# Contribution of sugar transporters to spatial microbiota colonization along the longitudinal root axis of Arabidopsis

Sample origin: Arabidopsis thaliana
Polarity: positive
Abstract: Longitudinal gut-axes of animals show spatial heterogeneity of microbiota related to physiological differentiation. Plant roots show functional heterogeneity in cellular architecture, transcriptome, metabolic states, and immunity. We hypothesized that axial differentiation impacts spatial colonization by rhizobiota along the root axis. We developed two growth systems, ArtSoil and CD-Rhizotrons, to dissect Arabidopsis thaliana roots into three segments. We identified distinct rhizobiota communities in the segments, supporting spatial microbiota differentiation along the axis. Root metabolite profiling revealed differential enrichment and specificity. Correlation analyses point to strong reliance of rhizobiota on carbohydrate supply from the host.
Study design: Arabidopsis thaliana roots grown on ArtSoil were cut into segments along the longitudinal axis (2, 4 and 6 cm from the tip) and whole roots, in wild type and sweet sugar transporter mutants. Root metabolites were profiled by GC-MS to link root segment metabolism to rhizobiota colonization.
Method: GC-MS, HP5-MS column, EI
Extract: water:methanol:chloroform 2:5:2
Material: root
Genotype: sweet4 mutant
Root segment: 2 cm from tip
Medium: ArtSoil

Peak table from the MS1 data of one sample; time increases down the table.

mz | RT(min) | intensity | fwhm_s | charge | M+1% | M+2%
390.1 | 14.96 | 1.2e3 | 2 | - | - | -
157.0 | 14.97 | 2.2e3 | 3 | - | - | -
299.2 | 14.97 | 2.2e3 | 2 | - | - | -
205.1 | 15.01 | 5.4e3 | 2 | 1 | 20 | -
244.0 | 15.01 | 5.0e3 | 2 | - | - | -
319.1 | 15.01 | 3.5e3 | 2 | 1 | 32 | 17
204.0 | 15.02 | 2.6e3 | 2 | - | - | -
160.0 | 15.07 | 2.5e3 | 2 | - | - | -
319.1 | 15.07 | 1.5e3 | 2 | 1 | 33 | 20
305.0 | 15.07 | 1.5e3 | 4 | - | - | -
231.0 | 15.07 | 1.2e3 | 2 | - | - | -
66.9 | 15.08 | 1.9e3 | 3 | - | - | -
333.1 | 15.08 | 5.8e3 | 2 | - | - | -
334.1 | 15.08 | 2.2e3 | 2 | - | - | -
332.1 | 15.09 | 1.0e4 | 2 | - | - | -
205.1 | 15.09 | 4.9e3 | 4 | - | - | -
359.1 | 15.09 | 1.4e3 | 2 | - | - | -
162.9 | 15.12 | 1.1e3 | 3 | - | - | -
191.0 | 15.12 | 4.2e3 | 3 | - | - | -
339.0 | 15.12 | 1.8e3 | 2 | - | - | -
250.9 | 15.12 | 1.7e3 | 2 | - | - | -
382.9 | 15.12 | 1.2e3 | 2 | 1 | 34 | -
155.0 | 15.12 | 1.2e3 | 3 | - | - | -
431.1 | 15.13 | 9.9e3 | 2 | 1 | 30 | 15
295.1 | 15.13 | 8.7e3 | 2 | 1 | 31 | 20
327.0 | 15.13 | 7.6e3 | 2 | 1 | 35 | 28
267.0 | 15.13 | 7.2e3 | 2 | - | - | -
461.0 | 15.13 | 7.0e3 | 2 | 1 | 46 | -
325.0 | 15.13 | 5.6e3 | 2 | 1 | 36 | -
265.0 | 15.13 | 4.8e3 | 2 | - | - | -
417.0 | 15.13 | 4.4e3 | 2 | 1 | 38 | 14
399.0 | 15.13 | 3.9e3 | 2 | 1 | 43 | -
459.0 | 15.13 | 3.0e3 | 2 | 1 | 36 | -
145.0 | 15.13 | 2.7e3 | 2 | - | - | -
268.0 | 15.13 | 2.4e3 | 2 | - | - | -
462.9 | 15.13 | 2.3e3 | 2 | 1 | 31 | 18
533.0 | 15.13 | 2.1e3 | 2 | - | - | -
248.9 | 15.13 | 1.9e3 | 2 | - | - | -
268.9 | 15.13 | 1.8e3 | 2 | - | - | -
487.0 | 15.13 | 1.4e3 | 2 | - | - | -
413.0 | 15.13 | 1.4e3 | 2 | 1 | 35 | -
219.0 | 15.13 | 1.3e3 | 4 | - | - | -
401.0 | 15.13 | 6.1e3 | 2 | 1 | 38 | 29
475.1 | 15.13 | 4.0e3 | 2 | 1 | 50 | -
192.9 | 15.13 | 2.4e3 | 2 | - | - | -
369.1 | 15.13 | 2.2e3 | 2 | 1 | 36 | -
279.0 | 15.13 | 2.2e3 | 2 | - | - | -
384.9 | 15.13 | 2.1e3 | 2 | 1 | 31 | -
477.0 | 15.13 | 1.9e3 | 2 | 1 | 36 | 17
489.1 | 15.13 | 1.6e3 | 2 | 1 | 43 | -
534.0 | 15.13 | 1.4e3 | 2 | - | - | -
155.9 | 15.13 | 1.2e3 | 2 | - | - | -
266.0 | 15.13 | 1.5e3 | 2 | - | - | -
192.0 | 15.13 | 1.3e3 | 3 | - | - | -
243.1 | 15.21 | 1.4e3 | 3 | - | - | -
88.0 | 15.22 | 1.8e3 | 2 | - | - | -
331.1 | 15.25 | 1.5e3 | 5 | - | - | -
66.9 | 15.27 | 1.9e3 | 9 | - | - | -
217.1 | 15.28 | 1.1e4 | 2 | 1 | 23 | 14
246.1 | 15.28 | 1.6e3 | 2 | - | - | -
227.0 | 15.28 | 1.5e3 | 1 | - | - | -
333.1 | 15.32 | 2.1e3 | 3 | 1 | 33 | 25
319.1 | 15.32 | 1.9e3 | 3 | 1 | 31 | 21
292.1 | 15.32 | 1.9e3 | 2 | - | - | -
305.1 | 15.32 | 1.6e3 | 5 | - | - | -
189.0 | 15.33 | 2.2e3 | 3 | - | - | -
191.0 | 15.33 | 1.1e4 | 2 | 1 | 21 | 13
157.0 | 15.37 | 2.0e3 | 3 | - | - | -
291.1 | 15.38 | 1.5e3 | 2 | - | - | -
247.1 | 15.39 | 1.2e3 | 2 | 1 | 27 | -
237.1 | 15.43 | 1.2e3 | 2 | - | - | -
293.2 | 15.44 | 7.6e3 | 2 | 1 | 23 | 10
243.0 | 15.46 | 1.2e3 | 2 | - | - | -
211.0 | 15.46 | 1.8e3 | 1 | 1 | 22 | -
201.1 | 15.47 | 1.9e3 | 5 | - | - | -
266.9 | 15.48 | 1.2e3 | 3 | - | - | -
447.1 | 15.48 | 1.9e3 | 2 | - | - | -
332.0 | 15.48 | 1.9e3 | 2 | - | - | -
190.0 | 15.48 | 1.4e3 | 3 | - | - | -
135.0 | 15.49 | 5.8e3 | 2 | 1 | 18 | -
197.0 | 15.50 | 2.8e3 | 2 | 1 | 22 | -
479.1 | 15.50 | 2.3e3 | 2 | - | - | -
411.1 | 15.50 | 2.0e3 | 2 | 1 | 42 | 18
329.0 | 15.50 | 1.5e3 | 2 | 1 | 29 | -
480.1 | 15.50 | 1.9e3 | 2 | - | - | -
230.0 | 15.51 | 1.5e3 | 2 | - | - | -
116.0 | 15.52 | 5.3e3 | 2 | - | - | -
161.1 | 15.52 | 2.6e3 | 2 | 1 | 16 | -
286.2 | 15.54 | 8.4e3 | 2 | 1 | 24 | 7
361.2 | 15.54 | 1.4e3 | 2 | - | - | -
160.0 | 15.54 | 1.6e3 | 2 | - | - | -
191.0 | 15.55 | 6.0e3 | 3 | - | - | -
229.1 | 15.55 | 3.8e3 | 2 | - | - | -
435.2 | 15.55 | 3.8e3 | 2 | 1 | 38 | 26
190.0 | 15.55 | 2.0e3 | 2 | - | - | -
231.0 | 15.55 | 1.6e3 | 3 | - | - | -
406.1 | 15.55 | 1.3e3 | 2 | - | - | -
423.1 | 15.55 | 1.2e3 | 2 | 1 | 45 | -
405.1 | 15.55 | 1.1e3 | 2 | - | - | -
189.0 | 15.55 | 7.6e3 | 2 | - | - | -
307.1 | 15.55 | 6.5e3 | 2 | 1 | 28 | 12
129.0 | 15.55 | 6.1e3 | 2 | - | - | -
306.1 | 15.55 | 5.9e3 | 2 | - | - | -
204.1 | 15.55 | 5.7e3 | 2 | - | - | -
277.1 | 15.55 | 5.7e3 | 2 | - | - | -
359.1 | 15.55 | 5.2e3 | 2 | 1 | 33 | -
433.2 | 15.55 | 4.1e3 | 2 | 1 | 46 | -
331.1 | 15.55 | 4.1e3 | 2 | 1 | 33 | -
143.0 | 15.55 | 3.5e3 | 2 | - | - | -
291.1 | 15.55 | 2.2e3 | 2 | - | - | -
345.1 | 15.55 | 2.1e3 | 2 | 1 | 35 | 25
220.0 | 15.55 | 1.6e3 | 2 | - | - | -
157.0 | 15.55 | 3.8e3 | 2 | - | - | -
278.1 | 15.55 | 1.9e3 | 2 | - | - | -
245.0 | 15.55 | 1.8e3 | 2 | - | - | -
175.0 | 15.56 | 1.2e3 | 3 | - | - | -
270.2 | 15.58 | 4.8e3 | 2 | 1 | 22 | -
222.0 | 15.58 | 1.5e3 | 3 | - | - | -
221.0 | 15.58 | 5.3e3 | 3 | - | - | -
295.1 | 15.58 | 2.7e3 | 2 | 1 | 32 | -
369.0 | 15.58 | 1.3e3 | 2 | 1 | 40 | 30
140.0 | 15.59 | 7.3e3 | 2 | - | - | -
188.1 | 15.63 | 8.9e3 | 2 | - | - | -
213.1 | 15.63 | 7.8e3 | 2 | 1 | 21 | -
135.1 | 15.63 | 7.4e3 | 2 | 1 | 19 | 29
107.0 | 15.63 | 6.0e3 | 2 | - | - | -
125.1 | 15.63 | 5.5e3 | 2 | - | - | -
195.1 | 15.63 | 5.3e3 | 2 | - | - | -
82.1 | 15.63 | 5.2e3 | 2 | - | - | -
123.1 | 15.63 | 4.6e3 | 2 | - | - | -
113.1 | 15.63 | 4.5e3 | 2 | - | - | -
182.1 | 15.63 | 3.1e3 | 2 | - | - | -
88.0 | 15.63 | 2.9e3 | 2 | - | - | -
90.0 | 15.63 | 2.4e3 | 2 | - | - | -
158.1 | 15.63 | 1.7e3 | 2 | - | - | -
210.1 | 15.63 | 1.6e3 | 2 | - | - | -
196.1 | 15.63 | 1.5e3 | 2 | - | - | -
151.0 | 15.63 | 1.3e3 | 2 | - | - | -
194.1 | 15.63 | 1.2e3 | 2 | - | - | -
190.0 | 15.63 | 1.1e3 | 2 | - | - | -
299.2 | 15.63 | 1.0e4 | 2 | 1 | 29 | 10
227.1 | 15.63 | 9.6e3 | 2 | 1 | 23 | -
70.1 | 15.63 | 9.2e3 | 2 | - | - | -
173.1 | 15.63 | 8.8e3 | 2 | - | - | -
215.1 | 15.63 | 8.7e3 | 2 | - | - | -
112.1 | 15.63 | 8.4e3 | 2 | - | - | -
283.2 | 15.63 | 7.4e3 | 2 | 1 | 24 | -
241.1 | 15.63 | 7.3e3 | 2 | 1 | 22 | -
93.0 | 15.63 | 6.9e3 | 2 | - | - | -
157.0 | 15.63 | 6.9e3 | 2 | - | - | -
101.0 | 15.63 | 6.8e3 | 2 | - | - | -
96.1 | 15.63 | 6.5e3 | 2 | - | - | -
115.0 | 15.63 | 6.4e3 | 2 | - | - | -
121.1 | 15.63 | 5.9e3 | 2 | - | - | -
174.1 | 15.63 | 5.9e3 | 2 | - | - | -
68.1 | 15.63 | 5.4e3 | 2 | - | - | -
154.1 | 15.63 | 4.9e3 | 2 | - | - | -
87.0 | 15.63 | 4.9e3 | 2 | - | - | -
91.0 | 15.63 | 4.5e3 | 2 | - | - | -
86.0 | 15.63 | 4.4e3 | 2 | - | - | -
327.2 | 15.63 | 4.4e3 | 2 | - | - | -
172.0 | 15.63 | 4.3e3 | 2 | - | - | -
255.1 | 15.63 | 4.3e3 | 2 | 1 | 25 | -
139.1 | 15.63 | 3.8e3 | 2 | - | - | -
311.2 | 15.63 | 3.6e3 | 2 | - | - | -
153.1 | 15.63 | 3.3e3 | 2 | - | - | -
110.0 | 15.63 | 3.2e3 | 2 | - | - | -
209.0 | 15.63 | 3.2e3 | 2 | - | - | -
331.1 | 15.63 | 2.5e3 | 3 | - | - | -
168.1 | 15.63 | 2.4e3 | 2 | - | - | -
181.1 | 15.63 | 2.3e3 | 2 | - | - | -
163.0 | 15.63 | 2.3e3 | 2 | - | - | -
142.0 | 15.63 | 2.1e3 | 3 | - | - | -
102.0 | 15.63 | 2.0e3 | 3 | - | - | -
297.2 | 15.63 | 1.8e3 | 2 | 1 | 26 | -
175.1 | 15.63 | 1.7e3 | 2 | - | - | -
238.2 | 15.63 | 1.7e3 | 2 | - | - | -
94.0 | 15.63 | 1.7e3 | 2 | - | - | -
237.1 | 15.63 | 1.7e3 | 1 | - | - | -
124.0 | 15.63 | 1.5e3 | 2 | - | - | -
183.0 | 15.63 | 1.4e3 | 2 | - | - | -
239.2 | 15.63 | 1.3e3 | 2 | - | - | -
65.0 | 15.63 | 1.2e3 | 2 | - | - | -
199.1 | 15.64 | 7.3e3 | 2 | 1 | 22 | -
191.0 | 15.64 | 5.7e3 | 2 | 1 | 23 | -
169.0 | 15.64 | 5.6e3 | 2 | 1 | 22 | -
189.1 | 15.64 | 4.0e3 | 2 | - | - | -
216.1 | 15.64 | 3.9e3 | 2 | - | - | -
219.1 | 15.64 | 3.8e3 | 2 | - | - | -
155.1 | 15.64 | 3.3e3 | 2 | - | - | -
106.0 | 15.64 | 2.4e3 | 4 | - | - | -
141.0 | 15.64 | 2.3e3 | 2 | - | - | -
167.1 | 15.64 | 2.1e3 | 2 | - | - | -
162.0 | 15.64 | 1.8e3 | 1 | - | - | -
92.0 | 15.64 | 1.6e3 | 2 | - | - | -
206.1 | 15.64 | 1.4e3 | 2 | - | - | -
156.0 | 15.64 | 1.4e3 | 2 | - | - | -
220.1 | 15.64 | 1.4e3 | 2 | - | - | -
275.0 | 15.64 | 1.2e3 | 2 | 1 | 32 | -
114.0 | 15.64 | 1.2e3 | 2 | - | - | -
122.1 | 15.64 | 1.1e3 | 2 | - | - | -
204.1 | 15.64 | 6.7e3 | 2 | - | - | -
332.1 | 15.64 | 1.5e3 | 2 | - | - | -
177.0 | 15.64 | 1.5e3 | 2 | - | - | -
205.1 | 15.70 | 6.0e3 | 3 | - | - | -
282.1 | 15.70 | 1.7e3 | 2 | - | - | -
333.1 | 15.70 | 7.1e3 | 2 | 1 | 32 | 19
292.1 | 15.70 | 6.9e3 | 2 | - | - | -
319.1 | 15.70 | 5.9e3 | 2 | - | - | -
359.1 | 15.70 | 1.9e3 | 2 | 1 | 29 | -
433.1 | 15.70 | 1.3e3 | 2 | 1 | 43 | -
321.1 | 15.70 | 1.3e3 | 2 | - | - | -
305.1 | 15.70 | 6.4e3 | 2 | 1 | 34 | -
293.1 | 15.70 | 2.8e3 | 2 | - | - | -
320.1 | 15.70 | 2.2e3 | 2 | - | - | -
277.1 | 15.70 | 1.9e3 | 2 | - | - | -
307.1 | 15.71 | 2.7e3 | 2 | - | - | -
318.1 | 15.72 | 1.1e3 | 2 | - | - | -
201.1 | 15.72 | 2.5e3 | 2 | - | - | -
234.0 | 15.73 | 2.6e3 | 2 | - | - | -
264.0 | 15.74 | 1.5e3 | 1 | - | - | -
302.0 | 15.84 | 1.4e3 | 2 | - | - | -
156.0 | 15.88 | 2.0e3 | 2 | - | - | -
354.1 | 15.88 | 1.8e3 | 1 | 1 | 32 | -
333.1 | 15.91 | 2.1e3 | 2 | - | - | -
200.0 | 15.93 | 1.1e3 | 2 | - | - | -
101.0 | 15.94 | 5.6e3 | 3 | - | - | -
374.2 | 15.94 | 5.4e3 | 2 | 1 | 38 | -
173.0 | 15.94 | 4.4e3 | 2 | - | - | -
116.0 | 15.94 | 4.2e3 | 3 | - | - | -
188.1 | 15.94 | 3.0e3 | 3 | - | - | -
172.0 | 15.94 | 2.5e3 | 3 | - | - | -
99.0 | 15.94 | 2.3e3 | 4 | - | - | -
174.0 | 15.94 | 2.0e3 | 3 | - | - | -
359.1 | 15.94 | 6.3e3 | 2 | 1 | 34 | -
102.0 | 15.94 | 2.5e3 | 4 | - | - | -
242.1 | 15.94 | 1.6e3 | 2 | - | - | -
171.0 | 15.94 | 3.5e3 | 7 | - | - | -
201.0 | 15.95 | 1.4e3 | 3 | - | - | -
87.9 | 15.99 | 1.2e3 | 5 | - | - | -
257.1 | 16.00 | 4.1e3 | 8 | - | - | -
232.0 | 16.00 | 2.3e3 | 2 | - | - | -
84.0 | 16.00 | 2.2e3 | 3 | - | - | -
213.0 | 16.00 | 1.7e3 | 2 | - | - | -
228.0 | 16.00 | 1.4e3 | 2 | - | - | -
227.0 | 16.00 | 4.1e3 | 2 | - | - | -
186.0 | 16.00 | 2.8e3 | 2 | - | - | -
202.0 | 16.00 | 2.6e3 | 2 | - | - | -
158.0 | 16.00 | 2.5e3 | 2 | - | - | -
128.0 | 16.00 | 1.6e3 | 3 | - | - | -
185.0 | 16.00 | 1.4e3 | 3 | - | - | -
216.1 | 16.00 | 1.2e3 | 4 | - | - | -
144.0 | 16.01 | 1.2e3 | 2 | - | - | -
187.0 | 16.02 | 9.2e3 | 2 | - | - | -
299.1 | 16.02 | 1.5e3 | 2 | 1 | 24 | -
152.9 | 16.02 | 1.1e3 | 3 | - | - | -
437.2 | 16.04 | 6.7e3 | 11 | 1 | 43 | -
308.1 | 16.05 | 4.5e3 | 5 | - | - | -
439.2 | 16.06 | 1.6e3 | 10 | - | - | -
466.2 | 16.07 | 1.6e3 | 5 | - | - | -
106.0 | 16.07 | 2.5e3 | 13 | - | - | -
263.0 | 16.07 | 2.2e3 | 5 | - | - | -
248.0 | 16.08 | 3.3e3 | 4 | - | - | -
303.1 | 16.08 | 1.4e3 | 11 | - | - | -
376.1 | 16.08 | 1.2e3 | 4 | - | - | -
274.0 | 16.08 | 1.1e3 | 4 | - | - | -
91.0 | 16.08 | 5.1e3 | 7 | - | - | -
261.0 | 16.08 | 3.9e3 | 5 | - | - | -
278.1 | 16.08 | 1.8e3 | 4 | - | - | -
352.1 | 16.08 | 1.6e3 | 4 | - | - | -
92.0 | 16.08 | 1.2e3 | 7 | - | - | -
90.0 | 16.08 | 1.2e3 | 6 | - | - | -
307.1 | 16.08 | 1.1e4 | 5 | - | - | -
277.1 | 16.08 | 4.7e3 | 5 | - | - | -
215.0 | 16.08 | 2.1e3 | 12 | - | - | -
335.1 | 16.08 | 1.4e3 | 4 | - | - | -
262.1 | 16.09 | 6.7e3 | 5 | - | - | -
351.1 | 16.09 | 3.7e3 | 4 | - | - | -
233.0 | 16.09 | 3.4e3 | 5 | - | - | -
345.1 | 16.09 | 3.1e3 | 4 | 1 | 37 | -
309.1 | 16.09 | 2.4e3 | 5 | - | - | -
264.0 | 16.09 | 1.4e3 | 4 | - | - | -
92.9 | 16.09 | 1.3e3 | 11 | - | - | -
306.1 | 16.09 | 5.1e3 | 5 | - | - | -
318.1 | 16.09 | 1.6e3 | 3 | - | - | -
453.2 | 16.09 | 1.3e3 | 3 | - | - | -
292.1 | 16.09 | 1.3e3 | 5 | - | - | -
320.1 | 16.09 | 7.1e3 | 4 | - | - | -
157.0 | 16.09 | 6.6e3 | 4 | - | - | -
321.1 | 16.09 | 5.3e3 | 4 | - | - | -
175.0 | 16.09 | 2.1e3 | 7 | - | - | -
287.1 | 16.09 | 2.0e3 | 4 | - | - | -
141.0 | 16.09 | 1.5e3 | 8 | - | - | -
327.1 | 16.09 | 1.3e3 | 2 | - | - | -
165.0 | 16.09 | 1.2e3 | 6 | - | - | -
331.1 | 16.10 | 8.8e3 | 3 | - | - | -
206.1 | 16.10 | 8.7e3 | 4 | - | - | -
190.0 | 16.10 | 3.3e3 | 3 | - | - | -
89.0 | 16.10 | 2.6e3 | 5 | - | - | -
334.1 | 16.10 | 2.5e3 | 4 | - | - | -
250.0 | 16.10 | 2.3e3 | 5 | - | - | -
333.1 | 16.10 | 2.2e3 | 3 | - | - | -
347.1 | 16.10 | 1.9e3 | 8 | 1 | 35 | -
255.0 | 16.10 | 1.7e3 | 5 | - | - | -
109.0 | 16.10 | 1.6e3 | 3 | - | - | -
223.0 | 16.10 | 1.1e3 | 4 | - | - | -
189.0 | 16.10 | 1.1e4 | 3 | - | - | -
305.1 | 16.10 | 8.8e3 | 4 | - | - | -
229.1 | 16.10 | 6.3e3 | 3 | - | - | -
220.0 | 16.10 | 6.3e3 | 2 | - | - | -
249.1 | 16.10 | 6.2e3 | 4 | - | - | -
221.1 | 16.10 | 5.7e3 | 4 | - | - | -
119.0 | 16.10 | 4.9e3 | 6 | - | - | -
291.1 | 16.10 | 4.1e3 | 4 | - | - | -
332.1 | 16.10 | 3.8e3 | 3 | - | - | -
230.1 | 16.10 | 3.3e3 | 6 | - | - | -
145.0 | 16.10 | 3.2e3 | 3 | - | - | -
161.0 | 16.10 | 2.2e3 | 3 | - | - | -
113.0 | 16.10 | 2.1e3 | 5 | - | - | -
222.0 | 16.10 | 2.0e3 | 3 | - | - | -
177.0 | 16.10 | 2.0e3 | 4 | - | - | -
81.0 | 16.10 | 1.8e3 | 4 | - | - | -
83.0 | 16.10 | 1.7e3 | 12 | - | - | -
317.1 | 16.10 | 1.5e3 | 3 | - | - | -
199.0 | 16.10 | 1.4e3 | 3 | - | - | -
246.0 | 16.10 | 1.3e3 | 3 | - | - | -
153.0 | 16.10 | 1.2e3 | 2 | - | - | -
151.0 | 16.10 | 1.2e3 | 6 | - | - | -
231.1 | 16.10 | 6.6e3 | 3 | - | - | -
143.0 | 16.10 | 6.2e3 | 4 | - | - | -
163.0 | 16.10 | 4.7e3 | 3 | 1 | 20 | -
203.1 | 16.10 | 4.3e3 | 2 | - | - | -
451.2 | 16.10 | 2.6e3 | 2 | 1 | 39 | -
155.0 | 16.10 | 2.5e3 | 3 | - | - | -
247.0 | 16.10 | 2.2e3 | 4 | - | - | -
111.0 | 16.10 | 1.4e3 | 4 | - | - | -
216.1 | 16.10 | 1.4e3 | 1 | - | - | -
242.0 | 16.10 | 1.4e3 | 2 | - | - | -
293.1 | 16.10 | 1.3e3 | 3 | - | - | -
265.0 | 16.10 | 1.3e3 | 5 | - | - | -
97.0 | 16.11 | 2.4e3 | 10 | - | - | -
241.0 | 16.11 | 1.7e3 | 2 | - | - | -
183.0 | 16.11 | 1.4e3 | 3 | - | - | -
85.0 | 16.13 | 3.1e3 | 4 | - | - | -
289.0 | 16.15 | 1.2e3 | 3 | - | - | -
288.1 | 16.15 | 1.7e3 | 2 | - | - | -
327.1 | 16.16 | 1.4e3 | 3 | - | - | -
184.1 | 16.20 | 4.8e3 | 2 | 1 | 19 | -
277.0 | 16.23 | 1.4e3 | 2 | - | - | -
406.1 | 16.23 | 1.4e3 | 2 | - | - | -
321.1 | 16.24 | 8.2e3 | 2 | 1 | 25 | -
189.0 | 16.24 | 5.2e3 | 2 | - | - | -
143.0 | 16.24 | 4.7e3 | 2 | 1 | 18 | -
190.1 | 16.24 | 3.8e3 | 2 | - | - | -
230.1 | 16.24 | 3.0e3 | 2 | - | - | -
157.0 | 16.24 | 2.5e3 | 2 | - | - | -
441.2 | 16.24 | 2.0e3 | 2 | 1 | 46 | -
175.0 | 16.24 | 1.5e3 | 3 | - | - | -
109.9 | 16.24 | 1.2e3 | 20 | - | - | -
173.0 | 16.24 | 1.2e3 | 2 | - | - | -
229.0 | 16.24 | 1.1e3 | 2 | - | - | -
205.1 | 16.24 | 1.0e4 | 3 | - | - | -
393.2 | 16.24 | 8.6e3 | 2 | - | - | -
293.1 | 16.24 | 6.6e3 | 2 | 1 | 31 | -
507.3 | 16.24 | 6.3e3 | 2 | 1 | 44 | -
206.0 | 16.24 | 4.3e3 | 2 | - | - | -
394.1 | 16.24 | 3.8e3 | 2 | - | - | -
292.1 | 16.24 | 3.8e3 | 2 | - | - | -
243.1 | 16.24 | 3.6e3 | 2 | 1 | 28 | -
161.0 | 16.24 | 3.2e3 | 2 | 1 | 20 | -
419.2 | 16.24 | 2.9e3 | 2 | 1 | 39 | 23
231.0 | 16.24 | 2.6e3 | 2 | - | - | -
135.0 | 16.24 | 2.6e3 | 4 | - | - | -
317.1 | 16.24 | 2.4e3 | 2 | - | - | -
215.0 | 16.24 | 2.4e3 | 2 | - | - | -
509.2 | 16.24 | 1.9e3 | 2 | 1 | 33 | -
345.1 | 16.24 | 1.7e3 | 2 | - | - | -
456.2 | 16.24 | 1.6e3 | 2 | - | - | -
331.1 | 16.24 | 1.5e3 | 3 | - | - | -
271.1 | 16.24 | 1.3e3 | 2 | - | - | -
392.1 | 16.24 | 1.1e3 | 2 | - | - | -
291.1 | 16.24 | 1.0e4 | 2 | - | - | -
369.1 | 16.24 | 4.5e3 | 3 | 1 | 31 | -
177.0 | 16.24 | 3.6e3 | 2 | - | - | -
203.1 | 16.24 | 3.1e3 | 2 | - | - | -
395.2 | 16.24 | 1.7e3 | 2 | - | - | -
163.0 | 16.24 | 1.6e3 | 3 | - | - | -
245.1 | 16.24 | 1.3e3 | 3 | - | - | -
201.0 | 16.24 | 1.3e3 | 2 | - | - | -
344.1 | 16.25 | 1.7e3 | 3 | - | - | -
194.0 | 16.25 | 1.3e3 | 3 | - | - | -
235.0 | 16.25 | 1.2e3 | 3 | - | - | -
327.0 | 16.26 | 8.0e3 | 2 | 1 | 28 | 23
577.2 | 16.26 | 2.6e3 | 2 | - | - | -
251.0 | 16.26 | 2.0e3 | 2 | - | - | -
578.2 | 16.26 | 1.7e3 | 2 | - | - | -
267.0 | 16.26 | 1.1e4 | 3 | 1 | 25 | 19
431.1 | 16.26 | 6.1e3 | 2 | - | - | -
325.0 | 16.26 | 6.1e3 | 2 | 1 | 34 | -
461.0 | 16.26 | 5.2e3 | 2 | 1 | 37 | -
